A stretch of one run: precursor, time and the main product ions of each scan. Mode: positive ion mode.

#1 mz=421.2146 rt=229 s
[(316.9667;100)  (244.8553;92)  (376.9039;84)  (194.0759;80)  (401.0263;80)  (173.0329;77)  (309.8913;75)  (381.9129;70)  (178.1280;69)  (268.9075;67)  (141.0495;66)  (151.1520;66)  (239.0845;66)  (323.2267;66)  (276.8738;64)  (283.9191;64)  (317.9561;64)  (362.2010;62)]

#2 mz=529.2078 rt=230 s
[(321.1222;100)  (322.1245;47)  (338.1486;47)  (136.0697;35)  (292.1441;25)  (484.1853;23)  (403.1336;22)  (135.0771;21)  (277.1243;21)  (137.0738;20)  (323.1230;20)  (127.0260;19)  (509.1919;19)  (266.1340;19)  (303.1385;19)  (420.5126;19)  (146.0571;18)  (339.1443;18)]

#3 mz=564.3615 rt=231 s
[(133.0826;100)  (180.1286;26)  (133.0285;25)  (288.9247;25)  (382.2710;23)  (222.1345;23)  (177.1092;22)  (495.3112;22)  (406.8105;22)  (178.1095;21)  (199.1439;21)  (270.8366;21)  (296.3191;21)  (443.1468;19)  (134.0924;19)  (215.1014;19)  (450.0954;19)  (466.1809;19)]

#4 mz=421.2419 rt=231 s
[(421.2364;100)  (320.0108;14)  (327.0525;13)  (308.9007;13)  (148.0192;13)  (165.1016;13)  (252.9027;12)  (324.2546;12)  (111.0024;11)  (400.8750;11)  (310.8522;11)  (331.3679;11)  (219.1102;10)  (304.8319;10)  (303.1385;10)  (376.7806;10)  (171.0597;9)  (360.8275;9)]

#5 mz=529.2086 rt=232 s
[(321.1174;100)  (338.1502;48)  (322.1222;35)  (136.0761;29)  (342.1169;19)  (318.9370;19)  (368.1693;18)  (484.1931;17)  (526.3155;17)  (358.3597;16)  (431.8162;16)  (227.0954;15)  (426.8345;15)  (293.1252;15)  (308.1391;15)  (383.1827;14)  (277.1336;14)  (445.3583;14)]

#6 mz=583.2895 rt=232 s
[(583.2926;100)  (335.9930;26)  (477.2999;22)  (581.3083;21)  (133.9739;20)  (479.2368;20)  (246.0251;19)  (394.3392;19)  (469.5526;19)  (425.8276;18)  (422.8961;17)  (379.0834;16)  (466.7706;16)  (335.0634;16)  (506.0895;15)  (451.0974;15)  (453.9638;15)  (356.4413;14)]

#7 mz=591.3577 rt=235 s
[(133.0844;100)  (177.1072;62)  (495.3698;50)  (368.8763;41)  (109.0985;40)  (443.4368;38)  (117.0916;38)  (336.1610;34)  (571.2245;33)  (283.1691;32)  (317.1162;32)  (443.8979;30)  (159.0916;29)  (377.0905;29)  (477.5305;29)  (142.9639;28)  (441.1388;28)  (518.2557;27)]

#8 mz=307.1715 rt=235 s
[(258.1044;100)  (236.9050;85)  (179.0594;83)  (194.0736;76)  (269.9143;68)  (166.0803;67)  (276.1134;67)  (190.9503;65)  (102.0644;64)  (124.0826;64)  (233.0729;60)  (252.1883;59)  (240.8826;56)  (248.0617;56)  (130.0499;55)  (102.9733;53)  (172.0973;53)  (240.0852;53)]

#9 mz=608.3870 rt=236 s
[(133.0852;100)  (530.0618;43)  (512.3325;38)  (177.1088;35)  (506.9541;33)  (531.2264;32)  (575.6855;32)  (455.8402;29)  (185.0884;28)  (277.1063;28)  (295.0947;28)  (374.2165;28)  (526.0188;26)  (205.0748;26)  (205.0121;25)  (393.3479;25)  (461.2914;25)  (227.1584;24)]

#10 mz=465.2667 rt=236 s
[(465.2657;100)  (319.2398;23)  (213.1555;22)  (408.4708;15)  (362.9294;15)  (135.1144;14)  (163.1106;14)  (463.2431;14)  (175.1473;14)  (159.1124;13)  (373.3315;13)  (306.3634;13)  (185.1344;13)  (199.0600;13)  (372.8855;13)  (338.2515;12)  (413.3063;12)  (167.0975;11)]

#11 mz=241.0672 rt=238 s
[(143.0726;100)  (139.0429;34)  (115.0544;33)  (148.9384;32)  (109.0692;30)  (209.9686;28)  (198.1257;28)  (171.0985;27)  (161.0403;26)  (185.1179;25)  (212.0851;25)  (232.0315;24)  (231.0321;23)  (178.9366;21)  (126.0902;20)  (221.9892;15)  (191.0023;7)  (200.0297;7)]

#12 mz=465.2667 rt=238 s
[(465.2659;100)  (227.1451;42)  (319.2344;39)  (412.2852;35)  (347.2305;30)  (178.1255;27)  (209.1302;25)  (237.1313;25)  (215.0197;24)  (280.1690;24)  (120.0780;23)  (226.8941;23)  (186.1049;22)  (78.9067;22)  (213.1618;21)  (198.1285;21)  (385.9378;21)  (150.9760;19)]

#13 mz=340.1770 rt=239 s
[(340.1783;100)  (286.2416;41)  (338.1560;40)  (177.1203;38)  (299.0325;38)  (157.1393;38)  (167.1283;36)  (131.0641;32)  (278.0875;32)  (139.1063;31)  (322.9087;31)  (329.8699;31)  (109.1046;31)  (250.8938;31)  (279.1041;31)  (294.1310;31)  (331.9155;30)  (127.1226;29)]

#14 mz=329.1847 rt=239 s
[(181.0515;100)  (266.9693;92)  (218.1892;90)  (230.1074;90)  (251.8907;88)  (132.0640;83)  (127.1069;82)  (235.7818;80)  (265.0833;77)  (259.8436;75)  (177.1071;73)  (299.9039;73)  (186.9912;72)  (269.9434;72)  (140.1387;70)  (144.0717;70)  (132.0960;68)  (255.9187;65)]

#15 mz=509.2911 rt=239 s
[(509.2912;100)  (253.1086;9)  (296.1107;8)  (310.1405;8)  (309.1283;7)  (329.8952;7)  (438.8505;7)  (507.2696;7)  (205.1344;6)  (383.9737;6)  (298.8983;6)  (337.3586;6)  (227.0892;6)  (450.2984;6)  (382.2051;6)  (430.9973;6)  (455.1303;6)  (212.0301;6)]

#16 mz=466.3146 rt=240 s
[(211.1415;100)  (337.2459;58)  (213.1640;56)  (401.4657;44)  (463.2770;38)  (159.0815;36)  (366.2891;35)  (137.0903;34)  (255.1808;34)  (309.2582;34)  (227.1768;32)  (319.2539;32)  (227.1369;31)  (412.2871;31)  (109.0985;30)  (185.0965;30)  (210.1218;30)  (369.0062;30)]

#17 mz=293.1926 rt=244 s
[(212.0929;100)  (230.1050;70)  (194.0835;51)  (257.1169;43)  (193.1204;39)  (184.1120;38)  (248.1167;36)  (189.0777;32)  (202.1211;25)  (171.0700;25)  (231.1049;24)  (211.1213;24)  (213.1009;24)  (214.0753;23)  (211.8852;23)  (265.1546;23)  (167.0305;22)  (172.0867;22)]

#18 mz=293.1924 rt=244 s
[(212.0922;100)  (230.1030;95)  (248.1056;49)  (194.0810;43)  (257.1130;28)  (239.1159;27)  (211.1232;23)  (193.1188;23)  (202.1182;23)  (160.1340;20)  (121.0812;18)  (156.1322;17)  (114.0906;16)  (184.1114;15)  (207.1319;14)  (245.1391;14)  (232.1104;13)  (269.9205;12)]

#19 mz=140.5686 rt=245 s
[(110.0609;100)  (97.9642;81)  (133.0172;80)  (126.9678;71)  (95.0601;63)  (129.9477;53)]

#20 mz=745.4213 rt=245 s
[(745.4157;100)  (222.1346;16)  (280.1725;16)  (596.8351;16)  (649.6867;15)  (470.8684;15)  (650.5545;15)  (567.1781;14)  (616.7593;13)  (566.6663;12)  (740.0901;12)  (248.1335;11)  (367.8864;10)  (709.0453;10)  (743.4568;10)  (569.8214;10)  (480.8804;9)  (608.7680;9)]

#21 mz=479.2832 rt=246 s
[(479.2827;100)  (229.0124;31)  (351.0866;31)  (311.1502;24)  (313.3554;24)  (385.6832;24)  (185.0770;22)  (301.0902;21)  (386.8684;21)  (451.1259;21)  (350.6803;20)  (140.0772;20)  (242.1531;20)  (372.8922;20)  (396.0831;20)  (119.0528;18)  (337.1497;18)  (414.7041;18)]

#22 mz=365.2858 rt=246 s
[(205.1279;100)  (320.8905;59)  (292.8655;58)  (164.9095;57)  (183.1458;56)  (299.2006;55)  (333.2289;55)  (222.8795;54)  (156.1401;53)  (206.1387;52)  (140.1361;49)  (220.9227;49)  (288.8838;49)  (316.0671;49)  (113.8406;48)  (145.0149;47)  (147.1293;47)  (233.8843;45)]

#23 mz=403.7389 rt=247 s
[(133.0858;100)  (170.0611;85)  (330.3719;84)  (187.1133;82)  (348.9418;82)  (354.2224;82)  (222.1461;75)  (198.2095;74)  (144.0745;72)  (259.1185;72)  (189.0650;69)  (143.0086;67)  (212.0992;66)  (219.0717;66)  (186.9881;62)  (232.8292;62)  (340.9353;62)  (195.1169;61)]

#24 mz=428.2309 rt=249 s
[(428.2271;100)  (144.0765;28)  (133.0868;16)  (188.1031;13)  (404.9060;13)  (166.0882;12)  (425.7162;11)  (426.2214;11)  (247.1436;11)  (247.0904;10)  (385.4061;10)  (133.1066;9)  (384.3675;9)  (317.8498;9)  (131.0663;9)  (241.1726;9)  (177.1125;9)  (193.0847;9)]

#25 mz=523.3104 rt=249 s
[(523.3054;100)  (301.8647;19)  (427.7267;18)  (311.8215;17)  (349.8761;16)  (376.1551;16)  (104.0443;15)  (521.3886;15)  (388.8365;15)  (424.9691;14)  (413.2711;14)  (521.2992;14)  (410.9518;14)  (371.8787;13)  (456.7961;13)  (357.0304;13)  (442.8369;13)  (164.9201;12)]

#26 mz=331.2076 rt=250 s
[(331.2064;100)  (329.1931;15)  (265.1774;14)  (278.1010;14)  (140.1412;14)  (223.8974;14)  (254.8661;14)  (257.0919;13)  (242.8604;12)  (277.1001;12)  (207.0547;12)  (133.0701;12)  (216.8889;11)  (141.1491;11)  (232.9270;11)  (202.8859;11)  (211.0605;11)  (196.0694;10)]

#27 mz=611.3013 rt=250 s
[(292.1414;100)  (320.1288;73)  (364.1994;57)  (549.2534;46)  (293.1370;45)  (136.0576;44)  (439.2052;44)  (594.2709;44)  (337.1614;43)  (449.1844;43)  (453.1880;43)  (566.2888;42)  (332.8882;40)  (385.1800;40)  (506.2685;40)  (567.2919;40)  (120.0781;39)  (390.1961;39)]

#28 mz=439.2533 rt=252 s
[(166.0877;100)  (146.0875;64)  (332.8843;61)  (107.8980;59)  (328.0793;59)  (357.9149;59)  (370.8701;58)  (144.0726;57)  (221.0739;55)  (353.7962;54)  (413.1741;54)  (178.1229;53)  (255.1329;52)  (129.1050;51)  (188.1032;50)  (395.9927;50)  (435.2263;50)  (195.1340;48)]

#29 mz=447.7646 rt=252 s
[(133.0823;100)  (189.1064;40)  (332.9588;39)  (362.3681;38)  (155.0902;38)  (144.0717;36)  (167.0922;36)  (159.0939;33)  (177.0117;33)  (177.1112;33)  (166.0903;33)  (285.1112;32)  (210.1447;31)  (367.9208;31)  (117.0958;30)  (191.1234;30)  (389.7989;30)  (265.1027;30)]

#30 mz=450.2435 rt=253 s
[(450.2403;100)  (188.1034;27)  (447.7345;20)  (269.1266;19)  (133.0822;18)  (434.2763;17)  (324.9471;17)  (447.2346;15)  (372.8623;15)  (413.2820;15)  (103.0197;15)  (134.0887;14)  (155.0991;14)  (363.8740;14)  (342.8314;12)  (148.0800;12)  (166.0854;12)  (304.1655;12)]

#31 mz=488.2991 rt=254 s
[(488.3020;100)  (172.8765;31)  (392.8394;30)  (263.9671;27)  (472.3002;23)  (300.7738;23)  (368.8882;20)  (394.7628;19)  (460.3093;19)  (175.1107;19)  (329.8924;19)  (248.1560;18)  (295.1908;18)  (247.1600;18)  (486.1991;18)  (268.3017;17)  (385.1611;17)  (183.0095;17)]

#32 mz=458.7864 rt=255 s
[(457.2368;100)  (395.3087;69)  (133.0808;66)  (191.0909;57)  (188.1062;55)  (367.9789;51)  (177.1286;49)  (218.9460;48)  (277.1125;48)  (291.2680;47)  (349.8659;46)  (323.3495;45)  (372.8207;45)  (176.0865;44)  (178.1048;44)  (250.1667;44)  (197.1246;43)  (428.4238;43)]

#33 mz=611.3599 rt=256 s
[(611.3635;100)  (609.3395;25)  (120.0848;22)  (286.0806;22)  (609.3741;22)  (428.8523;22)  (272.9576;21)  (303.1220;21)  (304.0202;21)  (419.2006;21)  (374.1669;21)  (348.1369;20)  (338.1494;20)  (418.7688;19)  (430.8164;19)  (171.1198;19)  (183.0983;19)  (463.2818;19)]

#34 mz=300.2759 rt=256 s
[(140.1441;100)  (171.1225;55)  (212.9096;55)  (253.1377;53)  (95.0435;52)  (107.0090;49)  (198.1262;49)  (201.1154;49)  (263.7249;48)  (298.3658;48)  (191.1034;47)  (216.9713;47)  (233.9278;45)  (230.0717;44)  (255.1589;44)  (277.0602;43)  (177.9985;42)  (224.9114;42)]

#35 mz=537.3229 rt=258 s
[(537.3196;100)  (457.2349;28)  (535.3051;26)  (339.9777;23)  (272.9900;22)  (153.0546;22)  (317.1231;21)  (419.4241;21)  (492.7063;19)  (326.9702;19)  (337.2528;19)  (394.8373;19)  (405.8161;19)  (472.2648;19)  (294.1209;19)  (238.0857;18)  (439.1844;18)  (224.0195;17)]

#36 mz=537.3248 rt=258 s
[(537.3199;100)  (89.0746;28)  (424.3582;28)  (361.2097;27)  (298.8948;26)  (535.3192;26)  (467.5402;26)  (532.8280;26)  (411.7998;25)  (118.9748;23)  (314.1174;23)  (321.0622;23)  (337.2511;23)  (254.1673;22)  (488.3024;22)  (467.8372;22)  (399.7046;21)  (408.7923;21)]

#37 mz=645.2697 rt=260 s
[(581.2670;100)  (645.2748;74)  (511.1863;41)  (504.8990;33)  (500.2585;31)  (586.2631;31)  (330.1557;28)  (508.8062;28)  (510.2844;26)  (363.2705;25)  (488.3333;25)  (582.2751;25)  (258.1077;23)  (465.7174;23)  (263.1523;23)  (387.1276;22)  (483.2141;22)  (627.8613;22)]

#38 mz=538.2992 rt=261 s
[(538.2963;100)  (166.0864;32)  (157.0820;30)  (177.1134;30)  (455.2918;28)  (535.2689;27)  (279.2305;26)  (398.2179;26)  (380.0332;25)  (498.4972;25)  (188.0977;25)  (433.8740;25)  (461.3509;24)  (504.2596;24)  (536.7589;24)  (136.0738;24)  (422.9614;24)  (225.1051;23)]

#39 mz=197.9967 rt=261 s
[(140.9594;100)  (156.9624;78)  (122.9440;74)  (120.9512;70)  (144.9649;57)  (138.9507;48)  (174.9762;48)  (158.9860;46)  (176.9829;46)  (116.9742;42)  (134.9339;42)  (121.0659;41)  (122.0380;41)  (152.9512;37)  (119.0965;35)  (128.0624;34)  (175.0076;27)  (138.9773;26)]

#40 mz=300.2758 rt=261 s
[(263.7336;100)  (109.1046;54)  (245.1265;53)  (237.0303;49)  (264.2316;49)  (270.1330;49)  (154.1274;48)  (130.0724;47)  (163.0240;47)  (164.9099;47)  (106.0782;45)  (243.0711;44)  (203.9104;43)  (257.9828;43)  (212.9236;41)  (140.1376;40)  (208.1729;40)  (262.1747;39)]

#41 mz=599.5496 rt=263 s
[(599.5439;100)  (140.1436;42)  (460.4012;27)  (483.2707;16)  (415.9946;16)  (221.1360;15)  (375.7384;14)  (141.1442;14)  (411.9491;14)  (227.1008;13)  (540.2687;13)  (194.0789;13)  (133.0906;12)  (137.0855;12)  (331.0385;12)  (417.0629;12)  (151.0910;12)  (444.9756;12)]

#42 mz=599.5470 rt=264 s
[(599.5475;100)  (140.1442;16)  (487.4380;14)  (596.3374;14)  (559.8834;13)  (460.4158;12)  (439.8602;12)  (566.3112;11)  (252.1502;10)  (492.0305;10)  (488.4178;10)  (254.9423;9)  (333.3494;9)  (461.3964;9)  (447.5323;9)  (177.1124;8)  (207.1319;8)  (291.1180;8)]

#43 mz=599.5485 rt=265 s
[(599.5457;100)  (450.6534;21)  (489.1122;19)  (299.0980;18)  (597.3853;18)  (188.0979;18)  (167.0794;18)  (448.8427;18)  (462.1036;18)  (597.7936;17)  (370.9009;17)  (252.0933;16)  (389.1745;16)  (467.8933;16)  (178.1097;15)  (358.6610;15)  (400.8475;15)  (144.0796;15)]

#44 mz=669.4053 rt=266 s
[(133.0838;100)  (427.3155;76)  (413.2593;72)  (569.8359;70)  (516.8968;65)  (649.2863;60)  (462.8312;54)  (437.2094;53)  (133.9830;48)  (406.1127;47)  (551.8311;46)  (267.1771;44)  (510.7386;43)  (522.5322;43)  (232.8267;42)  (369.2277;42)  (437.1803;42)  (505.2523;41)]

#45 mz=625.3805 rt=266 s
[(625.3741;100)  (232.9239;48)  (226.0856;44)  (488.7337;44)  (216.9299;43)  (405.3390;43)  (133.0838;39)  (510.1540;38)  (488.9141;37)  (458.3633;36)  (474.7997;36)  (205.1345;35)  (452.2393;34)  (146.9704;33)  (135.0033;32)  (289.9408;32)  (452.0319;32)  (574.2773;32)]

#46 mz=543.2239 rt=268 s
[(335.1338;100)  (394.1228;39)  (352.1656;33)  (418.5127;32)  (463.5179;32)  (498.1938;31)  (227.0359;28)  (314.8844;26)  (363.1843;26)  (393.0804;26)  (449.8270;26)  (453.9225;25)  (220.1110;25)  (335.1880;25)  (120.0784;24)  (541.2889;23)  (320.1225;23)  (336.1382;23)]

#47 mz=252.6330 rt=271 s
[(235.9532;100)  (211.1271;57)  (155.1152;50)  (235.1560;45)  (234.9571;45)  (212.0796;43)  (192.9772;42)  (144.0893;41)  (152.9538;40)  (195.9107;39)  (176.9325;38)  (217.9456;38)  (234.9271;38)  (236.9484;38)  (105.0681;37)  (154.1203;36)  (170.9114;34)  (205.0321;34)]

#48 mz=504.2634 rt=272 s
[(504.2632;100)  (340.9658;24)  (320.1610;23)  (293.1696;22)  (163.1081;21)  (219.1018;21)  (293.3468;20)  (418.8539;20)  (302.9312;19)  (427.0403;19)  (442.1929;19)  (314.2413;18)  (336.9095;18)  (438.2342;18)  (97.0270;18)  (487.2480;18)  (501.1587;18)  (502.1884;18)]

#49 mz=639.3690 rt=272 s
[(639.3785;100)  (450.1850;54)  (438.9306;50)  (321.0056;46)  (134.0938;42)  (248.1275;41)  (336.8876;41)  (423.8095;41)  (318.1769;39)  (542.2097;37)  (447.9243;34)  (573.2623;33)  (385.9189;32)  (493.1220;32)  (260.9809;32)  (527.7916;32)  (159.0991;28)  (442.9298;28)]

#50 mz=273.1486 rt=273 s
[(244.1300;100)  (193.1101;57)  (203.1132;57)  (158.8985;56)  (173.0466;52)  (231.8927;52)  (269.0227;52)  (235.1202;48)  (253.1219;47)  (96.0942;46)  (153.1288;45)  (191.0083;44)  (262.1432;44)  (181.9556;43)  (198.1011;42)  (205.1264;42)]

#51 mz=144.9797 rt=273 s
[(131.9596;100)  (104.9459;48)  (133.9557;45)  (102.0163;43)  (104.0055;41)  (105.9514;40)  (64.9153;26)  (88.9509;23)  (108.0451;19)  (124.0073;7)]

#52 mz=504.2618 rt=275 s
[(504.2577;100)  (408.3817;55)  (345.8225;50)  (471.8059;50)  (191.1866;47)  (237.0088;45)  (270.9252;44)  (375.0596;44)  (280.1923;43)  (159.0637;42)  (486.2373;42)  (104.0808;41)  (286.1909;40)  (339.1154;40)  (477.3210;40)  (364.8348;39)  (264.0763;38)  (323.1840;38)]

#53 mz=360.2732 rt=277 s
[(283.1851;100)  (144.0980;55)  (107.0851;54)  (137.0577;39)  (272.0994;35)  (245.9096;34)  (181.1569;33)  (215.1806;30)  (279.1243;30)  (230.2858;29)  (237.8801;29)  (257.0218;29)  (182.1648;28)  (264.9636;28)  (222.9157;27)  (101.9699;27)  (163.1464;27)  (135.0750;26)]

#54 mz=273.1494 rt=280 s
[(244.1324;100)  (235.1223;91)  (131.0824;78)  (183.1062;65)  (139.0688;59)  (171.0753;56)  (107.0840;52)  (150.0020;52)  (216.9388;52)  (191.9141;51)  (204.1295;51)  (202.0477;50)  (181.9204;50)  (223.9301;50)  (251.0706;50)  (159.1191;47)  (162.9200;47)  (163.0725;47)]

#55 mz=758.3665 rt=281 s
[(549.2501;100)  (450.1783;67)  (713.3453;64)  (594.2750;49)  (696.3112;33)  (550.2541;29)  (697.3168;29)  (495.1884;28)  (714.3380;27)  (566.2730;25)  (549.3046;24)  (639.2936;24)  (467.1983;23)  (715.3566;21)  (597.2731;20)  (451.1780;19)  (577.2493;19)  (543.3779;18)]

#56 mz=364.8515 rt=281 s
[(140.1432;100)  (363.2440;75)  (349.1769;69)  (340.8700;54)  (102.1387;53)  (161.0354;53)  (253.1468;51)  (288.1238;51)  (307.3778;48)  (185.1153;46)  (226.1664;45)  (282.9345;45)  (340.2162;44)  (255.1616;43)  (282.2118;43)  (362.2357;42)  (171.9510;41)  (279.2273;41)]

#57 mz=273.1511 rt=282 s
[(107.0840;100)  (244.1278;93)  (169.0274;73)  (98.9874;70)  (147.1538;67)  (197.1103;66)  (166.0084;64)  (234.1253;62)  (234.9635;60)  (240.9164;57)  (242.9348;57)  (114.0002;56)  (131.9954;56)  (161.0101;56)  (185.1289;56)  (198.9785;55)  (210.1044;52)  (223.0999;52)]

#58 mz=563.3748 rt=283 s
[(563.3732;100)  (364.8924;26)  (366.8759;25)  (498.5954;25)  (408.0406;24)  (466.8653;24)  (545.8214;24)  (314.1777;23)  (227.1374;23)  (198.8916;21)  (189.0656;20)  (388.9314;20)  (561.1843;20)  (288.1476;19)  (306.8513;19)  (184.0690;18)  (251.1117;17)  (450.8144;17)]

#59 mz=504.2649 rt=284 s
[(409.7874;100)  (144.0726;97)  (122.0733;83)  (388.9355;83)  (502.2867;83)  (341.2379;82)  (339.1454;80)  (303.1322;78)  (64.0235;77)  (486.2733;77)  (139.0783;73)  (193.0851;73)  (198.0925;73)  (357.0650;72)  (279.1145;68)  (388.9904;68)  (345.8750;67)  (486.2426;67)]

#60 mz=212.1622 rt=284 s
[(156.9699;100)  (122.9810;69)  (202.9938;54)  (176.9802;53)  (117.0723;52)  (141.9424;51)  (159.1092;51)  (127.9972;50)  (158.9692;49)  (163.9685;49)  (165.0815;47)  (192.8860;46)  (194.9119;40)  (166.1188;38)  (120.9544;36)  (155.9939;34)  (138.9634;33)  (118.8426;31)]

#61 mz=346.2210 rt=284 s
[(230.1383;100)  (286.1982;77)  (174.0848;42)  (158.1165;37)  (112.9910;36)  (135.8674;36)  (128.0175;34)  (175.0789;33)  (275.8620;33)  (294.9100;33)  (213.0808;31)  (231.1508;31)  (224.0495;31)  (271.1288;31)  (342.8575;31)  (165.0866;30)  (169.0923;30)  (290.8874;30)]

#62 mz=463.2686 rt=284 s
[(412.2838;100)  (337.2519;50)  (413.2846;18)  (430.2961;16)  (463.2619;14)  (319.2393;8)  (227.1748;8)  (338.2544;7)  (213.1635;7)  (227.1368;6)  (342.2350;4)]

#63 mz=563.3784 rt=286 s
[(563.3779;100)  (370.3646;24)  (400.0192;21)  (139.1111;19)  (391.1127;19)  (187.1029;17)  (111.0424;16)  (453.1880;16)  (443.5078;16)  (505.2570;16)  (559.2809;16)  (486.5539;16)  (222.8741;15)  (510.2800;15)  (335.1362;14)  (488.7074;14)  (527.2610;14)  (430.3120;14)]

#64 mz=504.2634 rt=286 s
[(504.2614;100)  (319.2213;28)  (103.0358;27)  (429.8294;25)  (144.0749;25)  (175.0735;23)  (429.3835;23)  (145.9467;23)  (366.3575;23)  (131.0846;22)  (381.0817;22)  (110.0192;21)  (353.3137;21)  (486.2492;21)  (379.3353;21)  (441.1595;21)  (463.5039;21)  (169.1206;20)]

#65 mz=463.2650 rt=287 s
[(412.2831;100)  (337.2503;52)  (319.2386;24)  (430.2941;23)  (413.2844;14)  (338.2484;9)  (295.2377;7)  (209.1325;6)  (213.1612;6)  (241.1946;6)  (158.0783;6)  (227.1452;5)  (461.2854;5)  (355.2590;4)  (227.1766;4)  (241.1539;4)  (302.1763;4)]

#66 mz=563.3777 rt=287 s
[(563.3722;100)  (434.0641;21)  (468.8360;16)  (481.6921;16)  (319.1568;15)  (97.0601;15)  (227.1236;15)  (151.0713;14)  (378.2036;14)  (504.2550;14)  (362.1216;14)  (529.7950;14)  (428.2370;13)  (389.0562;13)  (501.7904;13)  (157.0693;13)  (104.1031;12)  (526.2360;12)]

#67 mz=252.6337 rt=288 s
[(224.0968;100)  (234.9353;68)  (235.1218;56)  (240.1476;56)  (91.0540;50)  (215.1249;49)  (159.1215;48)  (206.1276;48)  (152.9437;47)  (125.0576;45)  (238.1623;45)  (123.1179;44)  (133.1044;43)  (146.9196;43)  (127.0777;42)  (193.0875;42)  (98.9675;41)  (184.0336;41)]

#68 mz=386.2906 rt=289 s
[(205.1201;100)  (278.1328;82)  (240.0952;77)  (255.1169;75)  (121.1006;74)  (248.8456;67)  (314.8762;66)  (129.0711;64)  (251.1145;62)  (332.3725;59)  (109.1012;58)  (329.3604;58)  (207.1733;56)  (210.8377;56)  (298.8604;56)  (339.8893;56)  (99.0626;55)  (263.8920;53)]

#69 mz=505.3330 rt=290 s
[(505.3299;100)  (486.2513;33)  (102.0664;22)  (329.2016;21)  (229.0583;20)  (423.2156;20)  (266.1671;20)  (408.8411;20)  (415.0540;20)  (503.3265;20)  (277.1527;19)  (311.1371;19)  (369.8365;19)  (447.9623;19)  (432.0026;18)  (435.6797;18)  (215.1719;18)  (235.0675;18)]

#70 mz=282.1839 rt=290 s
[(184.1080;100)  (237.1134;48)  (197.1188;41)  (171.0806;40)  (171.1092;39)  (189.0437;39)  (225.1561;38)  (149.0286;35)  (150.0191;35)  (212.1421;35)  (157.1007;33)  (209.1220;33)  (124.9932;32)  (129.0668;32)  (109.0632;32)  (185.1561;32)  (243.1553;31)  (198.1373;30)]

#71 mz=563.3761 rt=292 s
[(563.3759;100)  (279.1341;29)  (423.9321;28)  (370.8817;27)  (437.9838;26)  (504.2704;26)  (359.1814;25)  (208.1415;25)  (474.3171;25)  (441.9498;24)  (463.1782;24)  (526.2476;23)  (223.0939;22)  (431.9111;22)  (135.0495;21)  (292.8457;21)  (250.1725;20)  (508.7434;20)]

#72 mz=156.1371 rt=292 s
[(133.9750;100)  (115.0565;60)  (136.9736;51)  (136.9363;41)  (135.9366;39)  (106.9861;38)  (149.9676;38)  (122.9696;36)  (116.9299;35)  (95.0820;33)  (115.1098;13)]

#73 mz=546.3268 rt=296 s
[(546.3333;100)  (133.0832;66)  (104.1122;60)  (413.6728;60)  (363.3470;56)  (351.2111;54)  (469.5143;54)  (402.2361;53)  (399.3593;52)  (431.2623;52)  (411.9178;49)  (462.4596;49)  (488.2946;48)  (347.2239;47)  (510.2689;47)  (523.3159;46)  (269.1728;44)  (394.2686;44)]

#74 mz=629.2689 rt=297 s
[(629.2714;100)  (562.9586;28)  (458.2529;28)  (304.1588;26)  (288.9185;25)  (496.2916;23)  (563.3743;23)  (391.1996;22)  (140.1401;22)  (403.1424;22)  (541.4916;21)  (377.1910;19)  (438.2133;19)  (407.3534;19)  (618.2636;19)  (537.1837;18)  (553.2960;18)  (431.3036;17)]

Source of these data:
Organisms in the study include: Acropora, Porites
Instrument: maXis
This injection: method: maXis qTOF positive mode; material: coral or algae tissue disc; setting: Millennium island; extract: 70% methanol; transect sample: A
Title: Southern Line Islands Coral Interactions metabolome
